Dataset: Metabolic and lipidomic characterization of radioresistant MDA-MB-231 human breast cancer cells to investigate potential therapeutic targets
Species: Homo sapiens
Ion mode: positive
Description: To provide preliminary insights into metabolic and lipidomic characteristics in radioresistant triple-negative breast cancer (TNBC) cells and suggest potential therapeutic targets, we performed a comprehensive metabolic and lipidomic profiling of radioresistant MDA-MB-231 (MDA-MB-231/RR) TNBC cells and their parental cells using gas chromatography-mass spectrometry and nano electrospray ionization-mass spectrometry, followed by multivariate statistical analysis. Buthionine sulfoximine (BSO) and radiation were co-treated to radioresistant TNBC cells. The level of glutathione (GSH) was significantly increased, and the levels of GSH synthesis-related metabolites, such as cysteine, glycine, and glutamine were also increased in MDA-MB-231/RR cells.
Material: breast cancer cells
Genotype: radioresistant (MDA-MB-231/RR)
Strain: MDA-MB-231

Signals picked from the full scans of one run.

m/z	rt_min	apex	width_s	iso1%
1012.8	0.61	6.2e4	2	-
817.2	0.61	3.6e4	6	-
833.3	0.61	3.1e4	4	59
785.9	0.61	3.1e4	2	-
802.6	0.62	8.5e4	7	-
786.2	0.62	5.9e4	1	-
592.8	0.62	3.1e4	10	-
818.1	0.62	4.0e4	10	-
800.1	0.62	2.9e4	1	-
802.3	0.62	5.5e4	1	-
507.6	0.62	5.5e4	5	-
610.3	0.62	3.9e4	2	-
784.7	0.62	3.3e4	7	-
758.7	0.62	3.9e4	7	67
1012.3	0.63	8.6e4	12	-
1009.6	0.63	3.0e4	2	-
817.9	0.63	2.9e4	2	-
797.5	0.63	2.8e4	4	-
818.7	0.63	6.0e4	7	-
787.6	0.63	5.4e4	1	-
762.5	0.63	2.8e4	14	-
734.6	0.63	3.2e4	4	40
832.9	0.63	2.7e4	11	-
609.9	0.64	3.4e4	11	-
578.6	0.64	3.4e4	7	-
1012.5	0.64	7.9e4	7	-
800.8	0.64	7.2e4	8	-
594.8	0.64	3.8e4	10	-
1013.0	0.64	3.7e4	4	-
1010.3	0.64	3.6e4	1	-
784.5	0.64	3.1e4	4	-
608.7	0.64	3.7e4	7	-
762.7	0.64	2.8e4	3	-
803.3	0.65	9.2e4	7	-
788.0	0.65	7.2e4	9	-
801.7	0.65	5.2e4	6	-
821.1	0.65	2.7e4	8	-
590.8	0.65	2.7e4	3	-
803.6	0.65	6.3e4	4	-
1013.3	0.65	5.1e4	14	-
817.4	0.65	3.5e4	19	-
592.5	0.65	3.1e4	5	-
786.5	0.65	8.8e4	3	-
819.1	0.65	6.4e4	9	-
785.9	0.65	3.5e4	2	-
816.9	0.65	3.6e4	14	-
532.2	0.65	3.1e4	4	-
782.6	0.65	3.0e4	5	-
595.8	0.65	2.7e4	8	57
732.5	0.65	5.3e4	6	56
594.1	0.65	3.3e4	6	-
1011.5	0.66	1.1e5	10	-
507.6	0.66	5.0e4	4	-
819.6	0.66	4.8e4	5	-
720.4	0.66	3.9e4	4	-
1009.2	0.66	3.1e4	7	-
562.9	0.66	2.9e4	1	-
625.1	0.66	2.8e4	7	-
801.1	0.66	7.5e4	13	-
578.7	0.66	3.3e4	12	-
746.5	0.66	3.0e4	8	-
809.6	0.66	2.7e4	4	-
761.5	0.66	6.8e4	10	-
788.4	0.66	6.0e4	17	-
816.8	0.66	2.9e4	2	-
895.7	0.66	3.1e4	11	66
814.9	0.66	2.9e4	7	-
609.5	0.66	3.5e4	8	-
703.4	0.66	2.7e4	4	-
1013.5	0.67	4.9e4	10	-
585.2	0.67	3.9e4	7	-
820.1	0.67	3.8e4	3	-
609.1	0.67	3.7e4	12	-
578.9	0.67	3.7e4	8	-
789.7	0.67	3.1e4	10	-
734.5	0.67	2.9e4	5	-
584.8	0.67	3.5e4	8	-
532.2	0.67	3.4e4	6	-
563.2	0.67	3.0e4	10	-
732.6	0.68	5.7e4	7	-
800.1	0.68	3.7e4	5	-
1010.2	0.68	2.7e4	1	-
784.5	0.68	3.0e4	1	-
720.4	0.68	4.2e4	4	-
608.7	0.68	3.8e4	5	-
801.1	0.68	6.4e4	3	-
818.7	0.68	4.6e4	1	-
595.1	0.68	3.8e4	2	-
820.1	0.68	3.6e4	8	-
785.6	0.68	3.4e4	6	-
775.2	0.68	2.7e4	5	-
785.8	0.68	2.7e4	3	-
787.3	0.69	8.2e4	5	-
609.5	0.69	2.8e4	6	-
506.6	0.69	1.3e5	7	-
578.2	0.69	3.5e4	4	-
576.9	0.69	2.8e4	10	-
578.1	0.69	2.7e4	1	-
594.9	0.70	3.9e4	9	-
611.2	0.70	3.4e4	1	-
805.1	0.70	3.3e4	13	-
1009.5	0.70	3.3e4	3	-
816.7	0.70	2.9e4	2	-
719.9	0.70	2.8e4	4	-
798.8	0.70	2.8e4	17	-
803.0	0.70	8.9e4	3	-
759.5	0.70	2.7e4	2	-
787.1	0.70	9.1e4	9	-
627.1	0.70	2.8e4	4	-
816.1	0.70	2.7e4	3	-
761.7	0.71	5.9e4	6	-
610.9	0.71	4.0e4	8	-
1034.9	0.71	3.1e4	5	-
720.3	0.71	4.1e4	4	-
833.1	0.71	2.8e4	6	-
626.9	0.71	3.1e4	7	-
759.6	0.71	2.9e4	7	-
1011.6	0.72	1.1e5	9	42
817.3	0.72	3.2e4	7	-
835.1	0.72	2.8e4	3	54
768.4	0.72	2.8e4	3	61
762.9	0.72	2.7e4	5	-
796.7	0.72	2.7e4	8	-
1011.9	0.72	8.0e4	4	57
1009.9	0.72	2.7e4	4	-
585.2	0.72	4.0e4	5	45
815.3	0.72	3.4e4	2	-
703.7	0.72	2.9e4	5	-
624.9	0.72	2.7e4	10	-
1010.7	0.72	6.7e4	1	-
801.4	0.72	6.0e4	5	-
819.1	0.72	5.9e4	6	-
1009.3	0.72	3.5e4	2	-
735.6	0.72	3.3e4	1	-
789.3	0.72	3.0e4	1	-
803.3	0.73	9.2e4	6	-
758.5	0.73	5.9e4	7	-
610.6	0.73	4.3e4	4	58
762.6	0.73	3.0e4	6	-
760.5	0.73	1.2e5	28	-
802.2	0.73	6.4e4	7	-
761.2	0.73	4.9e4	3	-
784.8	0.73	3.7e4	3	-
821.0	0.73	3.4e4	3	-
563.2	0.73	3.1e4	3	-
774.8	0.73	2.8e4	6	-
1013.7	0.73	3.9e4	3	-
1009.6	0.73	3.2e4	6	-
790.3	0.73	3.0e4	7	50
734.5	0.73	2.8e4	3	60
786.6	0.73	9.7e4	3	74
801.1	0.73	8.7e4	3	69
592.8	0.73	3.2e4	5	-
704.7	0.73	2.8e4	2	-
786.0	0.73	4.8e4	2	-
896.0	0.73	3.3e4	7	56
808.5	0.73	2.7e4	9	-
507.7	0.74	4.8e4	5	-
819.3	0.74	6.0e4	4	-
758.8	0.74	3.3e4	2	-
721.4	0.74	3.1e4	5	-
815.0	0.74	2.7e4	3	-
803.9	0.74	6.1e4	14	-
787.9	0.74	6.1e4	7	-
818.6	0.74	4.7e4	2	-
608.5	0.74	3.8e4	2	-
595.0	0.74	3.6e4	2	-
733.5	0.74	3.1e4	4	-
1010.1	0.74	3.0e4	2	-
609.9	0.74	2.7e4	3	-
609.3	0.74	2.9e4	1	-
896.2	0.74	2.7e4	4	48
788.7	0.75	4.7e4	2	-
720.5	0.75	4.6e4	2	49
819.7	0.75	4.5e4	5	-
593.1	0.75	3.6e4	7	-
820.3	0.75	3.6e4	6	-
1036.5	0.75	3.2e4	1	-
760.6	0.75	9.5e4	1	-
803.1	0.75	7.5e4	1	68
788.7	0.75	4.9e4	22	47
789.4	0.75	2.9e4	2	63
1014.4	0.75	2.7e4	9	41
612.1	0.75	2.7e4	4	-
732.6	0.75	5.4e4	4	41
611.2	0.75	3.7e4	4	-
585.2	0.75	3.6e4	3	-
895.7	0.75	3.3e4	7	-
804.0	0.75	6.1e4	6	-
800.1	0.75	3.6e4	1	-
817.5	0.75	3.0e4	7	-
595.3	0.75	2.8e4	1	-
802.9	0.88	3.3e4	1	46
506.6	0.88	3.0e4	1	-
1012.3	0.88	3.4e4	1	44
1011.4	0.88	3.7e4	1	88
1010.9	0.88	2.8e4	1	83
1011.2	0.89	4.7e4	1	70
803.3	0.89	3.0e4	1	-
761.2	0.89	5.2e4	1	12
733.3	0.89	2.7e4	1	53
615.8	0.90	4.0e4	1	51
613.9	0.90	3.3e4	1	64
631.8	0.90	2.7e4	1	47
1012.7	0.92	3.7e4	1	18
805.0	0.92	3.3e4	1	74
805.5	0.92	2.9e4	1	70
804.5	0.92	2.9e4	1	-
1012.8	0.95	4.9e4	2	65
805.2	0.95	3.3e4	1	74
803.1	0.95	5.4e4	2	57
800.7	0.95	4.1e4	1	-
786.3	0.95	2.8e4	1	-
818.9	0.95	2.7e4	2	64
1012.1	0.95	2.7e4	2	-
1011.2	0.96	7.5e4	1	96
1011.8	0.96	7.4e4	1	-
506.7	0.96	7.0e4	1	45
803.4	0.96	5.2e4	2	41
802.8	0.96	4.9e4	2	74
801.1	0.96	4.0e4	2	75
787.5	0.96	3.3e4	1	68
802.5	0.96	3.0e4	2	-
819.2	0.96	3.0e4	2	-
819.5	0.96	2.8e4	1	-
507.3	0.96	4.0e4	1	-
801.6	0.96	3.5e4	2	-
760.6	0.97	3.9e4	2	71
1011.5	0.97	3.3e4	1	-
787.2	0.97	3.0e4	2	-
786.7	0.97	3.4e4	1	-
1010.9	0.97	2.9e4	1	-
760.9	0.97	4.9e4	1	57
787.7	0.97	3.6e4	2	-
1011.6	0.99	3.5e4	1	30
1011.2	0.99	3.4e4	0	-
506.6	0.99	3.3e4	0	-
803.0	0.99	3.1e4	1	73
506.8	1.01	4.2e4	1	-
760.6	1.01	3.0e4	1	-
803.2	1.01	2.9e4	0	63
761.3	1.02	7.2e4	0	44
733.4	1.02	3.4e4	1	-
507.5	1.02	2.9e4	0	50
506.6	1.04	6.9e4	2	-
760.5	1.04	5.2e4	2	61
800.9	1.04	5.0e4	1	66
786.6	1.04	4.2e4	2	80
803.8	1.04	4.0e4	2	-
787.1	1.04	3.8e4	2	66
787.8	1.04	3.6e4	1	44
804.1	1.04	3.4e4	2	-
1013.1	1.04	3.2e4	1	-
585.1	1.04	3.1e4	1	-
819.3	1.04	3.0e4	2	74
801.8	1.04	3.0e4	2	-
800.4	1.04	3.0e4	1	-
732.6	1.04	2.7e4	2	40
1011.3	1.04	7.6e4	1	67
803.2	1.04	5.2e4	2	46
609.0	1.04	2.9e4	1	-
720.3	1.04	2.8e4	1	52
786.3	1.04	2.7e4	2	-
1011.5	1.04	5.7e4	2	89
802.8	1.04	4.9e4	1	-
803.4	1.04	4.4e4	1	54
786.9	1.04	4.8e4	2	-
507.6	1.04	2.7e4	2	-
1011.0	1.04	4.7e4	2	78
801.4	1.04	3.5e4	1	-
819.1	1.04	2.7e4	1	-
818.9	1.05	3.2e4	2	-
802.5	1.05	4.3e4	2	-
1012.7	1.05	3.2e4	2	-
804.8	1.06	3.5e4	1	82
805.3	1.06	3.4e4	1	-
802.7	1.07	3.8e4	1	70
1012.0	1.07	3.8e4	1	-
786.8	1.07	3.4e4	1	59
818.8	1.07	2.7e4	1	57
506.6	1.08	5.4e4	1	41
1012.3	1.08	4.5e4	1	55
803.3	1.08	4.1e4	1	68
1011.6	1.08	4.1e4	1	94
803.0	1.08	3.5e4	1	80
787.3	1.08	3.4e4	1	63
787.6	1.08	2.9e4	1	49
760.6	1.08	2.8e4	2	-
801.2	1.08	2.8e4	1	-
1011.4	1.22	6.7e4	1	75
1010.9	1.22	4.8e4	1	-
803.1	1.22	3.4e4	1	-
506.4	1.22	3.4e4	1	-
800.8	1.22	2.8e4	1	-
801.1	1.23	3.1e4	1	77
803.4	1.24	5.4e4	2	-
760.5	1.24	5.2e4	1	41
800.8	1.24	4.1e4	1	-
787.2	1.24	4.0e4	2	-
786.5	1.24	4.0e4	1	-
611.3	1.24	3.4e4	1	53
506.6	1.24	4.9e4	2	42
506.9	1.24	3.7e4	1	-
800.4	1.24	3.3e4	2	-
818.9	1.24	3.0e4	3	-
1011.3	1.24	6.9e4	2	-
1011.0	1.24	4.2e4	1	96
788.1	1.27	3.0e4	2	-
1012.8	1.27	4.8e4	2	30
760.5	1.28	5.0e4	1	-
786.4	1.28	4.4e4	5	-
594.8	1.28	3.2e4	1	-
819.6	1.28	3.1e4	3	-
732.5	1.28	3.1e4	1	47
506.6	1.28	6.5e4	1	53
507.5	1.28	3.2e4	2	50
1014.3	1.28	2.7e4	1	-
802.7	1.28	5.8e4	6	-
787.2	1.28	4.0e4	1	-
1011.2	1.28	7.8e4	3	93
800.7	1.28	5.5e4	5	-
801.4	1.28	5.0e4	1	-
800.3	1.28	4.7e4	4	-
960.3	1.28	3.2e4	1	-
800.1	1.28	2.8e4	3	-
803.2	1.29	7.4e4	5	52
1012.1	1.29	6.3e4	3	73
801.1	1.29	5.8e4	2	-
802.4	1.29	4.9e4	6	-
1010.4	1.29	3.4e4	2	-
760.8	1.29	3.3e4	2	-
822.9	1.29	3.0e4	2	68
787.8	1.29	2.9e4	3	-
788.5	1.29	2.9e4	2	-
895.7	1.29	2.7e4	2	-
611.1	1.29	3.4e4	4	51
609.7	1.29	3.0e4	3	-
613.4	1.29	2.7e4	2	-
613.1	1.30	2.7e4	2	-
818.4	1.30	3.7e4	3	-
1011.5	1.31	9.6e4	2	-
801.7	1.31	3.9e4	2	-
1010.9	1.31	7.6e4	1	90
787.3	1.31	4.9e4	4	70
786.9	1.31	4.9e4	4	70
802.0	1.31	4.5e4	2	-
786.6	1.31	4.3e4	2	74
1013.0	1.31	3.3e4	1	-
585.1	1.31	2.8e4	2	-
803.5	1.31	5.4e4	3	46
585.2	1.31	3.2e4	2	-
820.1	1.31	2.9e4	3	68
732.6	1.32	3.2e4	3	68
761.3	1.32	3.3e4	3	-
819.6	1.32	3.0e4	3	-
506.6	1.33	7.7e4	3	-
787.3	1.33	4.4e4	1	70
760.8	1.33	4.4e4	2	50
818.9	1.33	4.3e4	3	70
804.1	1.33	4.0e4	3	-
804.3	1.33	3.7e4	1	41
802.8	1.33	7.2e4	2	-
760.5	1.33	6.3e4	3	51
786.9	1.33	4.4e4	1	69
584.8	1.33	3.1e4	2	-
595.0	1.33	2.8e4	1	50
1011.7	1.33	5.3e4	2	-
818.5	1.33	2.7e4	0	-
732.7	1.42	4.2e4	1	47
761.6	1.42	3.8e4	1	46
804.6	1.42	2.8e4	0	81
802.5	1.42	2.7e4	2	-
803.2	1.42	4.4e4	1	-
803.7	1.42	4.3e4	1	64
506.8	1.42	3.4e4	1	48
801.1	1.42	3.1e4	1	-
801.7	1.42	3.1e4	1	-
1011.5	1.42	2.9e4	1	53
611.7	1.42	2.7e4	1	51
611.5	1.42	2.7e4	0	51
611.2	1.42	2.7e4	1	52
609.5	1.42	2.7e4	1	-
804.3	1.43	2.7e4	1	-
803.3	1.44	5.4e4	1	59
506.9	1.44	5.0e4	1	50
801.2	1.44	3.8e4	1	72
787.6	1.44	3.2e4	1	62
787.1	1.44	3.2e4	1	71
803.8	1.44	2.7e4	1	-
1011.6	1.44	6.2e4	1	37
760.7	1.44	5.4e4	1	41
1011.2	1.44	4.9e4	1	86
506.6	1.44	4.2e4	1	-
786.5	1.44	3.5e4	1	-
801.6	1.44	3.5e4	1	-
760.4	1.44	3.5e4	1	-
786.8	1.44	3.5e4	1	52
802.6	1.44	3.2e4	1	-
802.2	1.44	3.2e4	1	-
819.3	1.44	3.2e4	1	58
